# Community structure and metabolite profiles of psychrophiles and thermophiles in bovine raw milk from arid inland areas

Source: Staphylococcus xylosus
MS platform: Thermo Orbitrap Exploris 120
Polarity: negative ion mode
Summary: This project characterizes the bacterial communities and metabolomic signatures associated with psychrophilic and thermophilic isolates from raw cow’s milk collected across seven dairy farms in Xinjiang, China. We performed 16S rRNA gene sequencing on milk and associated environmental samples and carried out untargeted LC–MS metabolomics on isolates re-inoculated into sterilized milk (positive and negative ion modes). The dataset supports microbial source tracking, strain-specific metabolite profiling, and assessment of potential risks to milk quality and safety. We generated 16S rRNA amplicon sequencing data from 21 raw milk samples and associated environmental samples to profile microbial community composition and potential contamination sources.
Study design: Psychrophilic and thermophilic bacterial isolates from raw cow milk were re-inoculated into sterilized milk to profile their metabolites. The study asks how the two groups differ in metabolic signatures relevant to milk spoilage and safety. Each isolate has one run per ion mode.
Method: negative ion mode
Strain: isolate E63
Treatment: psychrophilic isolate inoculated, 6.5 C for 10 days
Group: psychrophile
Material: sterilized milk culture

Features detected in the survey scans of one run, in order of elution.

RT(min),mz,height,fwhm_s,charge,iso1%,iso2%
7.00,675.3944,1.3e5,3,-,-,-
7.00,769.5753,1.3e5,10,-,-,-
7.00,888.6824,1.2e5,2,-,-,-
7.00,641.2005,1.8e5,5,-,-,-
7.00,902.5248,1.7e5,10,-,-,-
7.00,795.5966,1.4e5,3,-,-,-
7.00,876.5059,1.3e5,4,-,-,-
7.01,700.1700,1.5e5,32,-,-,-
7.01,951.5140,1.1e5,4,-,-,-
7.01,132.9238,1.1e5,3,-,-,-
7.01,657.1940,1.1e5,1,-,-,-
7.01,659.5309,1.7e5,8,-,-,-
7.01,812.3419,1.7e5,4,-,-,-
7.01,716.1597,1.5e5,9,-,-,-
7.01,746.5077,1.4e5,16,-,-,-
7.01,891.1742,1.4e5,5,-,-,-
7.01,955.7223,1.3e5,7,-,-,-
7.01,649.0904,1.2e5,4,-,-,-
7.01,829.6811,1.1e5,2,-,-,-
7.01,125.9292,1.1e5,3,-,-,-
7.01,327.2911,1.1e5,3,-,-,-
7.01,835.6209,1.0e5,2,-,-,-
7.01,620.2779,9.8e4,4,-,-,-
7.02,492.3446,1.9e5,9,-,-,-
7.02,397.2028,1.4e5,9,-,-,-
7.02,137.8922,1.4e5,4,-,-,-
7.02,887.5650,1.2e5,6,-,-,-
7.02,487.2516,1.8e5,4,-,-,-
7.02,514.2704,1.8e5,4,-,-,-
7.02,649.3158,1.7e5,42,-,-,-
7.02,529.1819,1.2e5,6,-,-,-
7.02,833.6630,9.2e4,2,-,-,-
7.03,100.9613,1.2e5,4,-,-,-
7.03,347.0114,1.3e5,3,-,-,-
7.03,311.2599,1.3e5,3,-,-,-
7.03,731.6527,1.2e5,4,-,-,-
7.03,483.3291,9.7e4,3,-,-,-
7.04,617.3857,1.9e5,2,-,-,-
7.04,447.0839,1.1e5,5,-,-,-
7.04,213.9642,1.8e5,8,-,-,-
7.04,544.2812,1.4e5,4,-,-,-
7.04,887.7586,1.0e5,3,-,-,-
7.05,573.4407,1.7e5,2,-,-,-
7.05,931.5539,1.2e5,12,-,-,-
7.05,508.1047,1.0e5,2,-,-,-
7.06,509.3683,1.9e5,2,-,-,-
7.06,702.5143,1.7e5,5,-,-,-
7.06,703.5293,1.3e5,3,-,-,-
7.06,406.3075,1.3e5,3,-,-,-
7.06,474.3762,1.4e5,4,-,-,-
7.06,586.4187,1.3e5,1,-,-,-
7.07,517.4310,1.8e5,13,-,-,-
7.07,704.5181,1.8e5,3,-,-,-
7.07,803.5770,1.4e5,4,-,-,-
7.07,646.1557,1.1e5,2,-,-,-
7.07,827.1616,1.1e5,2,-,-,-
7.07,635.3116,1.7e5,2,-,-,-
7.07,450.8532,1.7e5,7,-,-,-
7.07,763.4022,1.6e5,9,-,-,-
7.07,284.2682,1.6e5,8,-,-,-
7.07,445.8430,1.4e5,3,-,-,-
7.07,911.7028,1.2e5,2,-,-,-
7.07,112.9859,1.2e5,3,-,-,-
7.07,470.2145,1.2e5,3,-,-,-
7.07,603.5027,1.1e5,4,-,-,-
7.07,519.0687,1.0e5,2,-,-,-
7.07,134.8659,8.9e4,2,-,-,-
7.08,817.3986,1.8e5,11,-,-,-
7.08,674.3775,1.8e5,3,-,-,-
7.08,902.7101,1.8e5,3,-,-,-
7.08,798.5623,1.5e5,3,-,-,-
7.08,698.6309,1.5e5,5,-,-,-
7.08,508.3511,1.5e5,5,-,-,-
7.08,679.4563,1.3e5,6,-,-,-
7.08,449.1350,1.1e5,6,-,-,-
7.08,742.6222,1.1e5,2,-,-,-
7.08,956.5357,9.4e4,4,-,-,-
7.08,628.4635,1.8e5,3,-,-,-
7.08,492.3449,1.8e5,9,-,-,-
7.08,661.4933,1.8e5,2,-,-,-
7.08,473.8561,1.5e5,4,-,-,-
7.08,778.3925,1.5e5,3,-,-,-
7.08,773.0981,1.5e5,3,-,-,-
7.08,703.2359,1.5e5,2,-,-,-
7.08,789.1710,1.4e5,5,-,-,-
7.08,887.6661,1.2e5,5,-,-,-
7.09,676.5033,1.9e5,5,-,-,-
7.09,795.5960,1.6e5,2,-,-,-
7.09,782.5612,1.3e5,5,-,-,-
7.09,622.1921,1.3e5,4,-,-,-
7.09,734.5059,1.3e5,3,-,-,-
7.09,563.2223,1.3e5,3,-,-,-
7.09,451.3122,1.1e5,2,-,-,-
7.09,682.5129,1.1e5,2,-,-,-
7.09,701.1678,9.3e4,3,-,-,-
7.09,393.1957,1.4e5,3,-,-,-
7.09,549.3569,1.2e5,2,-,-,-
7.10,721.5022,1.7e5,14,-,-,-
7.10,499.3440,1.7e5,2,-,-,-
7.10,590.4930,1.6e5,14,-,-,-
7.10,664.3066,1.1e5,4,-,-,-
7.10,707.2826,1.7e5,40,-,-,-
7.10,130.0877,1.6e5,13,-,-,-
7.10,897.5637,1.3e5,4,-,-,-
7.11,886.5544,1.3e5,2,-,-,-
7.11,657.1937,1.2e5,4,-,-,-
7.11,955.7233,1.5e5,3,-,-,-
7.11,943.5708,1.0e5,3,-,-,-
7.12,770.5251,1.4e5,10,-,-,-
7.12,436.3496,1.4e5,4,-,-,-
7.12,719.3556,1.4e5,3,-,-,-
7.12,746.5077,1.3e5,2,-,-,-
7.12,823.3734,1.8e5,15,-,-,-
7.12,576.1867,1.6e5,40,-,-,-
7.12,681.5101,1.5e5,11,-,-,-
7.12,403.3075,1.3e5,2,-,-,-
7.13,957.7362,1.6e5,3,-,-,-
7.13,822.3708,1.4e5,6,-,-,-
7.13,134.8656,1.4e5,4,-,-,-
7.13,766.6241,1.3e5,2,-,-,-
7.13,112.9860,1.3e5,2,-,-,-
7.13,424.3123,1.0e5,3,-,-,-
7.13,726.1562,1.8e5,23,-,-,-
7.13,447.3334,1.5e5,2,-,-,-
7.13,658.5005,1.3e5,1,-,-,-
7.13,876.5065,1.2e5,3,-,-,-
7.13,384.3572,1.1e5,3,-,-,-
7.14,865.5912,1.6e5,15,-,-,-
7.14,722.2468,1.5e5,4,-,-,-
7.14,765.4336,1.3e5,3,-,-,-
7.15,284.2682,1.2e5,3,-,-,-
7.15,735.5214,1.5e5,11,-,-,-
7.15,536.4279,1.4e5,2,-,-,-
7.15,769.5750,1.3e5,3,-,-,-
7.15,770.4326,1.3e5,2,-,-,-
7.15,642.4790,1.0e5,3,-,-,-
7.16,486.2693,1.8e5,1,-,-,-
7.16,327.1128,1.3e5,12,-,-,-
7.16,239.2021,1.3e5,2,-,-,-
7.16,561.4205,1.2e5,1,-,-,-
7.16,777.3638,1.2e5,6,-,-,-
7.16,622.1931,1.2e5,3,-,-,-
7.16,449.2950,9.5e4,4,-,-,-
7.16,529.1820,1.6e5,7,-,-,-
7.16,411.3855,1.5e5,2,-,-,-
7.16,897.5639,1.4e5,7,-,-,-
7.17,884.7413,1.1e5,2,-,-,-
7.17,632.1720,1.1e5,6,-,-,-
7.17,957.7367,1.1e5,3,-,-,-
7.17,100.9262,9.9e4,4,-,-,-
7.18,955.7204,1.6e5,4,-,-,-
7.18,517.2623,1.6e5,13,-,-,-
7.18,472.2415,1.4e5,7,-,-,-
7.18,905.3349,1.4e5,8,-,-,-
7.18,698.6318,1.4e5,2,-,-,-
7.18,544.2811,1.4e5,4,-,-,-
7.18,628.5459,1.4e5,2,-,-,-
7.18,464.1275,1.3e5,7,-,-,-
7.18,725.1595,1.3e5,9,-,-,-
7.18,702.5823,1.2e5,6,-,-,-
7.18,736.5066,1.9e5,2,-,-,-
7.18,597.4212,1.7e5,2,-,-,-
7.18,640.2836,1.5e5,5,-,-,-
7.18,426.2923,1.4e5,1,-,-,-
7.18,579.1443,1.4e5,18,-,-,-
7.18,406.3074,1.4e5,5,-,-,-
7.18,477.3631,1.3e5,2,-,-,-
7.18,716.1601,1.3e5,4,-,-,-
7.18,786.5522,1.3e5,2,-,-,-
7.18,714.6231,1.2e5,16,2,133,-
7.18,657.1934,1.2e5,4,-,-,-
7.18,662.1443,1.2e5,3,-,-,-
7.19,447.0652,1.6e5,2,-,-,-
7.19,519.0679,1.6e5,8,-,-,-
7.19,511.0972,1.4e5,11,-,-,-
7.19,930.6091,1.1e5,6,-,-,-
7.19,742.6218,1.0e5,2,-,-,-
7.19,761.5363,1.0e5,3,-,-,-
7.19,886.5544,9.1e4,3,-,-,-
7.19,517.1265,1.5e5,16,-,-,-
7.19,117.9329,1.4e5,7,-,-,-
7.19,943.5692,1.1e5,3,-,-,-
7.19,745.3914,1.1e5,6,-,-,-
7.20,698.3878,1.5e5,8,-,-,-
7.20,397.2026,1.1e5,6,-,-,-
7.20,648.4703,1.6e5,6,-,-,-
7.20,520.1781,1.0e5,3,-,-,-
7.21,605.4466,1.6e5,3,-,-,-
7.21,628.4636,1.3e5,2,-,-,-
7.21,213.9642,1.2e5,12,-,-,-
7.21,884.7416,1.0e5,3,-,-,-
7.21,207.0514,1.0e5,2,-,-,-
7.21,483.2803,9.6e4,3,-,-,-
7.21,620.2783,1.2e5,8,-,-,-
7.21,622.1923,1.2e5,10,-,-,-
7.21,563.2234,8.9e4,2,-,-,-
7.21,662.2789,8.3e4,3,-,-,-
7.22,884.6049,1.7e5,38,-,-,-
7.22,524.3343,1.7e5,29,-,-,-
7.22,529.2905,1.1e5,2,-,-,-
7.22,565.3613,1.1e5,2,-,-,-
7.22,716.6002,8.0e4,3,-,-,-
7.23,646.4743,1.9e5,6,-,-,-
7.23,381.3743,1.9e5,29,-,-,-
7.23,733.3630,1.6e5,7,-,-,-
7.23,621.2742,1.4e5,12,-,-,-
7.23,938.5336,1.3e5,1,-,-,-
7.23,822.3707,1.6e5,6,-,-,-
7.23,529.1812,1.5e5,4,-,-,-
7.23,387.2910,1.3e5,4,-,-,-
7.23,284.2682,1.3e5,3,-,-,-
7.23,759.5225,1.2e5,3,-,-,-
7.23,385.2388,1.0e5,1,-,-,-
7.23,115.9210,9.2e4,1,-,-,-
7.24,339.2333,1.6e5,2,-,-,-
7.24,792.2873,1.3e5,3,-,-,-
7.24,853.1840,9.1e4,3,-,-,-
7.24,285.0656,1.8e5,2,-,-,-
7.24,475.3828,1.4e5,2,-,-,-
7.24,662.1436,1.3e5,10,-,-,-
7.24,575.1098,9.4e4,3,-,-,-
7.24,887.6685,1.8e5,11,-,-,-
7.24,533.1208,1.1e5,3,-,-,-
7.25,116.9360,1.8e5,19,-,-,-
7.25,707.5167,1.7e5,1,1,59,-
7.25,576.4762,1.5e5,11,-,-,-
7.25,657.4906,1.3e5,2,-,-,-
7.25,902.2060,1.3e5,3,-,-,-
7.25,690.5824,1.2e5,5,-,-,-
7.25,311.2961,1.1e5,2,-,-,-
7.25,780.2144,1.1e5,4,-,-,-
7.26,700.5293,1.7e5,5,-,-,-
7.26,777.3639,1.5e5,3,-,-,-
7.26,591.4681,1.4e5,3,-,-,-
7.26,943.5699,1.4e5,3,-,-,-
7.26,579.0349,1.3e5,9,-,-,-
7.26,721.6145,1.3e5,3,-,-,-
7.26,611.1628,1.2e5,3,-,-,-
7.26,132.9238,1.1e5,3,-,-,-
7.26,859.6811,1.0e5,4,-,-,-
7.27,663.5083,1.9e5,2,-,-,-
7.27,445.3547,1.9e5,5,-,-,-
7.27,137.8922,1.7e5,13,-,-,-
7.27,614.4833,1.4e5,3,-,-,-
7.27,134.8656,1.4e5,8,-,-,-
7.27,925.1155,1.2e5,7,-,-,-
7.27,100.9613,1.2e5,4,-,-,-
7.27,563.2235,1.2e5,3,-,-,-
7.27,712.4888,1.0e5,3,-,-,-
7.27,294.8319,1.0e5,2,-,-,-
7.27,761.5365,9.7e4,2,-,-,-
7.27,917.7308,9.3e4,2,-,-,-
7.27,806.5480,1.8e5,1,-,-,-
7.27,355.1715,1.8e5,2,-,-,-
7.27,746.5075,1.3e5,7,-,-,-
7.27,331.2679,1.0e5,4,-,-,-
7.28,326.2212,1.8e5,2,-,-,-
7.28,858.7256,1.4e5,15,-,-,-
7.28,814.5566,1.3e5,7,-,-,-
7.28,700.1701,1.2e5,5,-,-,-
7.29,793.5035,1.9e5,2,-,-,-
7.29,287.0449,1.6e5,13,-,-,-
7.29,377.2480,1.4e5,6,-,-,-
7.29,520.1795,1.0e5,2,-,-,-
7.29,659.1900,9.8e4,2,-,-,-
7.29,327.2335,1.4e5,2,-,-,-
7.29,628.4992,1.1e5,2,-,-,-
7.30,589.4891,1.4e5,7,-,-,-
7.30,686.4286,1.4e5,12,-,-,-
7.30,647.1298,1.6e5,4,-,-,-
7.30,910.8459,1.2e5,2,-,-,-
7.30,464.1279,1.0e5,2,-,-,-
7.30,677.1986,1.0e5,3,-,-,-
7.30,827.1621,9.9e4,3,-,-,-
7.31,675.4957,1.8e5,4,-,-,-
7.31,673.5646,1.8e5,2,-,-,-
7.31,323.1903,1.7e5,2,-,-,-
7.31,626.4840,1.7e5,2,-,-,-
7.31,679.4573,1.6e5,11,-,-,-
7.31,715.5015,1.5e5,3,-,-,-
7.31,483.4426,1.3e5,4,-,-,-
7.31,425.1977,1.1e5,3,-,-,-
7.31,130.0877,1.1e5,3,-,-,-
7.31,890.7129,1.9e5,13,-,-,-
7.31,754.3714,1.4e5,6,-,-,-
7.31,424.4249,1.4e5,16,-,-,-
7.31,585.2995,1.3e5,9,-,-,-
7.31,740.5205,1.3e5,4,-,-,-
7.31,847.6584,1.3e5,6,-,-,-
7.31,325.2756,1.2e5,3,-,-,-
7.31,467.8565,1.1e5,1,-,-,-
7.31,774.1806,9.8e4,6,-,-,-
7.31,629.3866,9.2e4,2,-,-,-
7.31,861.1026,9.2e4,4,-,-,-
7.32,472.3606,1.8e5,8,-,-,-
7.32,653.0705,1.5e5,14,-,-,-
7.32,314.7853,1.3e5,11,-,-,-
7.32,632.1723,1.3e5,2,-,-,-
7.32,646.2955,1.3e5,7,-,-,-
7.32,455.2329,1.2e5,3,-,-,-
7.32,137.9869,9.7e4,3,-,-,-
7.32,115.9211,1.2e5,4,-,-,-
7.32,658.3685,1.2e5,1,-,-,-
7.33,483.3292,9.1e4,2,-,-,-
7.33,349.2420,1.4e5,4,-,-,-
7.33,369.3380,1.1e5,4,-,-,-
7.33,700.4910,1.6e5,8,-,-,-
7.33,719.3554,1.4e5,14,-,-,-
7.33,460.3528,1.3e5,4,-,-,-
7.33,746.5993,1.2e5,2,-,-,-
7.33,897.5637,1.1e5,4,-,-,-
7.34,517.3943,1.4e5,2,-,-,-
7.34,674.5154,1.3e5,4,-,-,-
7.34,656.4950,1.2e5,3,-,-,-
7.34,834.6150,1.0e5,2,-,-,-
7.34,962.6136,9.1e4,2,-,-,-
7.35,565.3910,1.7e5,5,-,-,-
7.35,628.4276,1.5e5,2,-,-,-
7.35,399.2760,1.4e5,2,-,-,-
7.35,448.8557,1.1e5,2,-,-,-
7.35,215.8599,1.1e5,2,-,-,-
7.35,915.6005,1.6e5,5,-,-,-
7.35,902.2060,1.2e5,6,-,-,-
7.35,697.2539,1.2e5,10,-,-,-
7.35,745.3921,1.0e5,3,-,-,-
7.36,782.4472,1.8e5,5,-,-,-
7.36,612.4322,1.6e5,2,-,-,-
7.36,698.4520,1.5e5,7,-,-,-
7.36,353.3066,1.4e5,8,-,-,-
7.36,462.0996,1.4e5,5,-,-,-
7.36,659.1890,1.3e5,7,-,-,-
7.36,445.3549,1.3e5,4,-,-,-
7.36,733.0771,1.2e5,3,-,-,-
7.36,929.6053,1.0e5,8,-,-,-
7.36,891.7160,8.8e4,2,-,-,-
7.36,373.0458,1.4e5,5,-,-,-
7.36,957.7356,1.0e5,3,-,-,-
7.36,294.8317,1.0e5,2,-,-,-
7.36,823.3713,9.5e4,2,-,-,-
7.36,648.4700,9.4e4,3,-,-,-
7.37,439.2136,1.5e5,3,-,-,-
7.37,488.3912,1.4e5,8,-,-,-
7.37,716.1596,1.3e5,9,-,-,-
7.37,559.2774,1.2e5,2,-,-,-
7.37,459.8541,1.2e5,4,-,-,-
7.37,724.3468,1.5e5,4,-,-,-
7.37,758.3565,1.2e5,4,-,-,-
7.37,616.5431,1.2e5,4,-,-,-
7.37,955.1876,9.3e4,4,-,-,-
7.37,838.1926,1.2e5,5,-,-,-
7.37,677.1994,9.2e4,1,-,-,-
7.38,924.6479,1.5e5,6,-,-,-
7.38,130.0877,1.1e5,2,-,-,-
7.38,567.3735,1.9e5,1,-,-,-
7.38,961.6081,1.7e5,7,-,-,-
7.38,888.6799,1.4e5,18,-,-,-
7.38,640.2808,1.3e5,2,-,-,-
7.38,930.7058,1.3e5,7,-,-,-
7.38,451.3114,1.2e5,3,-,-,-
7.38,896.2995,1.1e5,3,-,-,-
7.38,716.5992,1.1e5,2,-,-,-
7.39,714.6229,1.4e5,4,-,-,-
7.39,797.0908,1.2e5,3,-,-,-
7.39,700.1707,1.0e5,5,-,-,-
7.39,960.6057,1.0e5,3,-,-,-
7.40,730.9713,1.2e5,2,-,-,-
7.40,215.8599,1.1e5,5,-,-,-
7.40,880.5584,8.5e4,2,-,-,-
7.40,966.2193,9.3e4,3,-,-,-
7.41,622.1927,1.2e5,2,-,-,-
7.41,294.8318,1.5e5,2,-,-,-
7.41,579.0351,1.5e5,8,-,-,-
7.41,662.1433,1.4e5,3,-,-,-
7.41,943.5683,1.3e5,7,-,-,-
7.41,611.1630,1.3e5,4,-,-,-
7.41,889.4501,1.2e5,4,-,-,-
7.41,925.1149,1.1e5,3,-,-,-
7.41,201.0409,1.1e5,3,-,-,-
7.41,511.0972,1.1e5,8,-,-,-
7.41,473.2832,1.0e5,3,-,-,-
7.41,645.2691,1.0e5,3,-,-,-
7.41,780.2142,9.2e4,3,-,-,-
7.42,137.8922,1.5e5,7,-,-,-
7.42,125.9292,1.5e5,24,-,-,-
7.42,499.4013,1.4e5,3,-,-,-
7.42,727.5308,1.3e5,3,-,-,-
7.42,632.1716,1.3e5,7,-,-,-
7.42,297.0476,1.2e5,3,-,-,-
7.42,712.9255,1.2e5,1,-,-,-
7.42,424.4250,1.1e5,4,-,-,-
7.42,782.4468,1.1e5,2,-,-,-
7.42,585.2993,1.1e5,3,-,-,-
7.42,725.1599,1.0e5,2,-,-,-
7.42,579.3951,1.5e5,2,-,-,-
7.42,571.4413,1.2e5,5,-,-,-
7.42,493.3384,1.0e5,2,-,-,-
7.43,163.1083,1.6e5,2,-,-,-
7.43,931.7843,1.1e5,11,-,-,-
7.44,712.4254,1.6e5,3,-,-,-
7.44,675.5047,1.6e5,2,-,-,-
